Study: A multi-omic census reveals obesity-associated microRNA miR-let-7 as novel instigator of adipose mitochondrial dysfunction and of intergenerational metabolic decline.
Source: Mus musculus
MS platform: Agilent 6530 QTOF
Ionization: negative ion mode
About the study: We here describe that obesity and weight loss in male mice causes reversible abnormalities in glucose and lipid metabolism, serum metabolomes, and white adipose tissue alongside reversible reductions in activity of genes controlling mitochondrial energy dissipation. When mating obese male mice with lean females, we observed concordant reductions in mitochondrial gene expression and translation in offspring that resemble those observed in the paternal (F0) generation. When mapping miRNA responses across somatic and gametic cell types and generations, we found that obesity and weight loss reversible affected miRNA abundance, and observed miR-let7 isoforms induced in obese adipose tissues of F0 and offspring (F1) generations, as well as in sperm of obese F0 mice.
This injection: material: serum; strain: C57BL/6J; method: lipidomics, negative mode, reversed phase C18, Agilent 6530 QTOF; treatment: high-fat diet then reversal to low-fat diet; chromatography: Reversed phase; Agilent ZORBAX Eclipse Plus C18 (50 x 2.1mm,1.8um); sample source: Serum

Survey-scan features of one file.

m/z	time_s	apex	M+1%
233.031	431	1.2e3	-
630.543	432	3.1e3	41
283.036	432	1.9e3	-
785.666	432	1.1e3	-
830.609	433	1.4e3	58
337.229	433	1.3e3	-
101.004	433	1.9e3	-
155.003	433	1.9e3	-
423.148	433	1.5e3	-
449.000	433	1.2e3	-
376.102	434	2.1e3	-
700.591	434	1.2e3	-
430.158	434	1.2e3	-
572.433	434	1.5e3	-
888.609	434	1.1e3	-
309.176	435	2.6e3	-
485.007	435	1.4e3	-
287.994	435	1.3e3	-
359.001	435	1.4e3	-
710.627	436	2.0e3	54
197.963	436	1.3e3	-
683.600	436	1.2e3	-
113.074	436	2.7e3	-
397.228	436	1.3e3	-
321.004	436	1.3e3	-
223.140	437	2.1e3	-
311.170	437	1.5e3	-
352.214	437	1.2e3	-
159.081	437	1.2e3	-
203.030	437	1.4e3	-
305.164	437	1.3e3	-
241.218	437	1.2e3	-
887.700	438	2.1e3	-
665.591	438	1.4e3	-
1037.711	438	2.8e3	60
269.091	438	1.8e3	-
876.702	438	1.5e3	-
916.707	438	1.4e3	71
225.015	438	1.4e3	-
664.589	439	2.0e3	-
221.000	439	1.5e3	-
697.546	439	1.9e3	52
942.689	439	1.8e3	-
203.026	439	1.5e3	-
886.696	440	3.5e3	-
888.708	440	1.9e3	54
878.673	440	1.8e3	60
282.253	440	1.7e3	-
1119.716	440	1.5e3	78
253.036	440	1.4e3	-
195.086	440	1.3e3	-
797.030	440	1.2e3	-
864.663	440	2.1e3	58
970.715	440	1.7e3	56
362.984	440	1.3e3	-
653.584	440	1.2e3	-
321.008	440	1.2e3	-
269.248	440	1.1e3	-
277.184	441	1.7e3	-
957.680	441	1.4e3	-
918.716	441	1.2e3	49
181.072	442	2.0e3	-
101.001	442	1.8e3	-
340.126	442	1.4e3	-
297.085	442	1.3e3	-
423.147	442	1.2e3	-
337.232	442	1.6e3	-
155.003	443	1.9e3	-
417.036	443	1.7e3	-
737.594	444	1.4e3	69
287.994	444	1.3e3	-
401.138	445	1.5e3	-
138.023	445	1.5e3	-
197.964	445	1.4e3	-
454.119	445	1.2e3	-
362.986	445	1.2e3	-
158.939	445	1.1e3	-
195.084	446	1.3e3	-
277.186	446	1.8e3	-
202.032	446	1.4e3	-
367.003	446	1.1e3	-
695.635	447	1.9e3	-
151.001	447	1.6e3	-
809.654	447	1.2e3	-
684.610	447	1.3e3	54
403.009	447	1.2e3	-
818.609	447	1.2e3	-
505.001	448	1.1e3	-
221.002	449	1.5e3	-
754.626	449	1.3e3	-
798.590	449	1.2e3	69
669.622	449	2.0e3	-
723.564	450	2.6e3	-
683.582	450	1.7e3	-
311.171	450	1.5e3	-
734.624	450	2.0e3	53
840.612	450	1.4e3	-
219.009	450	1.4e3	-
690.607	450	1.2e3	59
670.612	450	1.2e3	-
696.630	450	1.1e3	-
283.033	451	2.0e3	-
101.003	451	2.0e3	-
269.246	451	1.1e3	-
240.099	451	1.1e3	-
728.633	451	2.4e3	43
155.028	452	1.3e3	-
606.583	452	1.8e3	40
219.006	452	1.4e3	-
754.650	453	2.0e3	47
720.578	453	1.6e3	61
702.604	453	3.3e3	40
723.577	453	2.0e3	-
203.030	453	1.6e3	-
784.654	453	1.5e3	54
181.071	453	1.1e3	-
1056.743	453	1.1e3	74
217.121	454	2.7e3	-
305.163	454	1.4e3	-
195.085	454	1.2e3	-
727.626	454	3.4e3	-
669.593	454	3.1e3	-
652.596	454	1.2e3	-
341.116	455	1.7e3	-
824.610	455	1.7e3	-
321.002	455	1.6e3	-
277.185	455	1.6e3	-
423.421	456	2.2e3	39
305.214	456	1.8e3	-
225.012	457	1.3e3	-
932.726	457	1.1e3	-
669.582	458	2.9e3	63
695.604	458	2.2e3	-
632.597	458	1.7e3	56
696.611	458	1.7e3	-
269.090	458	1.4e3	-
856.688	458	3.1e3	-
808.630	458	2.1e3	59
449.002	458	1.7e3	-
155.002	459	2.3e3	-
928.673	459	1.4e3	-
337.228	459	1.3e3	-
930.724	459	3.5e3	67
892.685	459	2.8e3	55
746.594	459	2.0e3	70
869.663	460	1.8e3	-
485.008	460	1.3e3	-
938.691	460	1.1e3	-
382.014	461	1.6e3	-
159.079	461	1.5e3	-
403.122	462	1.3e3	-
423.142	462	1.2e3	-
358.999	463	1.8e3	-
130.946	463	1.5e3	-
340.127	463	1.5e3	-
403.006	463	1.5e3	-
531.001	463	1.4e3	-
441.003	463	1.3e3	-
202.034	463	1.3e3	-
288.016	463	1.2e3	-
219.009	463	1.3e3	-
225.013	464	1.6e3	-
983.014	464	1.5e3	-
401.136	464	1.4e3	-
806.994	464	1.2e3	-
960.741	464	3.4e3	66
269.090	464	1.7e3	-
181.072	464	1.4e3	-
160.061	464	1.1e3	-
401.131	464	1.1e3	-
447.031	465	1.2e3	-
283.033	465	2.1e3	-
155.007	465	2.0e3	-
341.112	465	2.0e3	-
746.615	465	1.4e3	-
822.643	465	1.4e3	-
962.756	465	1.2e3	-
602.971	465	1.1e3	-
796.632	466	1.8e3	56
397.228	466	1.3e3	-
587.008	466	1.1e3	-
744.630	466	2.0e3	74
797.039	466	1.2e3	-
709.652	467	3.4e3	-
197.049	467	1.7e3	-
311.173	467	1.5e3	-
195.085	467	1.2e3	-
179.058	467	1.4e3	-
305.217	468	2.6e3	-
297.085	468	1.2e3	-
134.048	468	1.2e3	-
401.139	468	1.2e3	-
768.657	468	1.1e3	-
325.185	468	1.1e3	-
718.615	468	1.9e3	61
179.060	468	1.2e3	-
284.267	468	1.2e3	-
650.607	468	1.2e3	-
1010.757	469	3.1e3	-
715.622	469	2.3e3	60
277.187	469	2.2e3	-
742.647	469	1.6e3	-
485.013	469	1.3e3	-
474.403	469	1.1e3	-
337.231	470	1.8e3	-
832.623	470	1.6e3	-
227.206	470	1.3e3	-
269.247	470	1.3e3	-
654.622	470	1.3e3	-
1011.760	470	2.4e3	-
449.005	471	1.3e3	-
311.170	471	1.3e3	-
241.218	471	1.2e3	-
363.251	471	1.2e3	-
401.134	471	1.1e3	-
155.003	472	2.1e3	-
155.028	472	1.4e3	-
739.662	472	1.4e3	50
1173.847	472	1.6e3	87
288.026	472	1.5e3	-
217.122	473	2.5e3	-
223.140	473	2.3e3	-
291.200	473	2.2e3	-
738.658	473	2.6e3	-
621.002	473	2.2e3	35
197.052	473	1.9e3	-
365.032	474	1.4e3	-
447.033	474	1.2e3	-
965.998	474	1.1e3	-
686.601	474	1.6e3	-
448.999	474	1.4e3	-
203.028	476	1.7e3	-
983.006	477	1.5e3	-
297.086	478	1.2e3	-
768.650	478	1.1e3	66
155.007	478	2.1e3	-
121.034	478	1.6e3	-
307.028	479	1.1e3	-
309.178	479	1.9e3	-
873.028	479	1.2e3	-
288.017	480	1.1e3	-
487.306	480	1.1e3	-
684.977	481	1.3e3	-
226.982	481	1.2e3	-
444.984	481	1.6e3	-
138.022	481	1.4e3	-
233.033	481	1.2e3	-
684.970	481	1.1e3	-
309.176	482	2.4e3	-
765.626	482	1.2e3	-
195.087	482	1.2e3	-
101.022	483	1.5e3	-
722.664	483	2.5e3	-
358.999	483	1.7e3	-
685.604	484	3.2e3	-
659.589	484	1.3e3	-
736.629	484	2.5e3	-
365.033	484	1.4e3	-
221.000	485	1.6e3	-
225.021	485	1.3e3	-
423.138	485	1.2e3	-
658.587	485	3.0e3	41
723.665	485	1.3e3	-
605.005	485	1.1e3	-
732.626	486	1.2e3	-
560.992	486	1.2e3	-
227.203	486	1.2e3	-
155.032	486	1.1e3	-
441.001	486	1.6e3	-
499.168	487	1.2e3	-
403.006	487	1.8e3	-
786.665	487	1.6e3	-
664.624	488	2.2e3	54
447.030	488	1.6e3	-
692.637	488	1.3e3	-
223.140	488	2.4e3	-
782.653	488	1.3e3	-
826.627	489	1.7e3	62
375.181	489	1.3e3	-
810.656	489	1.2e3	54
755.659	489	1.1e3	-
806.648	490	1.7e3	46
567.011	490	1.2e3	-
311.173	490	1.2e3	-
695.005	490	1.8e3	-
762.623	490	1.3e3	55
756.668	491	2.1e3	-
725.644	491	1.6e3	-
155.003	491	2.0e3	-
753.678	491	2.0e3	47
291.199	491	1.6e3	-
240.100	491	1.3e3	-
415.311	491	1.2e3	-
692.649	492	1.2e3	62
724.649	492	2.6e3	-
365.029	492	1.4e3	-
233.035	493	1.3e3	-
353.204	493	1.9e3	-
280.981	493	1.8e3	-
288.029	493	1.6e3	-
155.028	493	1.3e3	-
269.248	493	1.2e3	-
299.145	493	1.2e3	-
383.175	493	1.1e3	-
233.029	494	1.2e3	-
159.078	494	1.9e3	-
321.003	494	1.8e3	-
352.214	494	1.2e3	-
1014.788	495	2.5e3	63
464.016	495	1.7e3	-
203.029	495	1.6e3	-
389.291	495	2.0e3	-
337.234	495	1.6e3	-
340.127	496	1.5e3	-
720.648	496	1.3e3	-
751.008	496	1.4e3	-
444.985	497	1.7e3	-
489.284	497	1.6e3	-
441.001	497	1.5e3	-
423.133	497	1.3e3	-
239.000	497	1.1e3	-
403.118	498	1.2e3	-
321.003	498	1.9e3	-
202.032	498	1.4e3	-
287.994	498	1.4e3	-
1039.787	498	1.1e3	-
958.971	498	1.1e3	-
1038.789	499	1.7e3	60
283.033	499	2.6e3	-
499.172	499	1.5e3	-
269.091	500	1.6e3	-
197.966	500	1.5e3	-
225.017	500	1.5e3	-
401.137	500	1.4e3	-
415.311	500	1.3e3	-
223.141	500	2.5e3	-
403.004	500	1.8e3	-
397.227	501	1.3e3	-
611.314	501	1.1e3	-
531.001	501	1.8e3	-
305.166	501	1.8e3	-
297.082	501	1.4e3	-
155.002	502	2.5e3	-
499.032	502	1.1e3	-
737.682	502	1.8e3	-
417.036	502	1.5e3	-
477.467	502	1.4e3	-
219.005	502	1.4e3	-
695.010	503	1.1e3	-
824.662	503	1.3e3	-
340.126	504	1.4e3	-
794.649	504	1.3e3	-
181.072	504	1.3e3	-
234.978	504	1.3e3	-
746.640	504	1.3e3	-
121.032	505	1.9e3	-
203.031	505	1.3e3	-
672.603	505	1.1e3	-
680.650	505	2.2e3	54
697.648	506	1.8e3	-
678.640	506	1.4e3	-
307.030	506	1.2e3	-
358.998	506	2.1e3	-
253.033	506	1.6e3	-
716.632	506	1.4e3	-
367.000	506	1.3e3	-
423.141	506	1.2e3	-
337.233	506	1.2e3	-
741.678	507	1.8e3	-
489.280	507	1.6e3	-
219.008	507	1.6e3	-
240.983	507	1.2e3	-
202.987	507	1.2e3	-
282.253	508	1.6e3	-
447.033	508	1.6e3	-
740.675	508	3.3e3	-
766.691	509	1.5e3	-
602.977	509	1.2e3	-
301.011	509	1.2e3	-
423.135	509	1.2e3	-
276.997	510	2.1e3	-
299.147	510	1.3e3	-
240.098	510	1.1e3	-
770.670	510	1.1e3	60
531.003	511	1.5e3	-
684.977	511	1.3e3	-
383.176	511	1.3e3	-
221.000	511	1.8e3	-
337.227	511	1.3e3	-
710.022	512	1.5e3	-
101.001	512	2.1e3	-
217.122	514	2.6e3	-
297.086	514	1.4e3	-
233.029	514	1.3e3	-
401.143	514	1.3e3	-
649.012	514	1.2e3	-
179.060	514	1.6e3	-
221.002	514	1.5e3	-
203.030	514	1.4e3	-
666.640	514	1.4e3	48
